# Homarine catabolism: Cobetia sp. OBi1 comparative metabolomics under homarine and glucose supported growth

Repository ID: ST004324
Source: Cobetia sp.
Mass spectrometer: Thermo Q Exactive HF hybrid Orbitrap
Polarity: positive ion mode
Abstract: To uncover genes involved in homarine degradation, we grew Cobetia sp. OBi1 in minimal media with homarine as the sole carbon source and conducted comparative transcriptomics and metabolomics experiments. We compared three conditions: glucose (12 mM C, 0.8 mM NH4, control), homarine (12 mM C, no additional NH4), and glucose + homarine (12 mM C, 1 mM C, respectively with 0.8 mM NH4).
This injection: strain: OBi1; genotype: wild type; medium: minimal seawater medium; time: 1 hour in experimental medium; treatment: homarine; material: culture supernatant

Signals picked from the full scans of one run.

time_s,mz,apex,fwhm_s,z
431,164.092,8.6e5,14,-
432,137.935,2.1e5,38,-
433,87.094,3.6e5,9,-
433,112.040,2.4e5,14,-
436,181.012,6.6e7,19,1
436,180.009,1.3e6,16,-
436,133.099,9.1e5,14,-
436,318.060,2.1e5,15,-
437,78.035,2.6e5,33,-
438,119.992,2.2e5,10,-
439,80.050,5.4e5,62,-
440,94.066,3.2e7,4,1
440,96.045,6.0e5,25,-
440,171.092,5.5e5,5,-
440,108.081,4.7e5,5,-
440,187.123,3.2e5,4,-
441,154.050,2.4e6,14,1
442,138.477,4.5e5,19,-
442,60.045,2.8e5,89,-
442,88.113,2.6e5,26,-
443,137.635,4.8e5,18,-
443,123.103,2.1e5,15,-
444,93.058,4.6e5,19,-
444,182.154,2.5e5,18,-
446,118.087,2.1e6,17,1
447,124.100,2.0e7,17,-
447,104.071,2.0e6,39,-
447,114.092,2.4e5,152,-
448,123.097,5.0e5,17,-
450,86.061,2.5e5,14,-
451,163.050,2.4e5,13,-
452,190.050,5.3e5,14,1
453,61.040,3.4e5,26,-
454,100.076,3.0e5,18,-
458,208.116,3.0e5,15,-
459,191.090,2.8e5,15,-
460,148.097,2.8e5,15,1
460,157.061,2.2e5,13,-
461,86.061,2.7e5,15,-
464,230.049,5.7e5,16,1
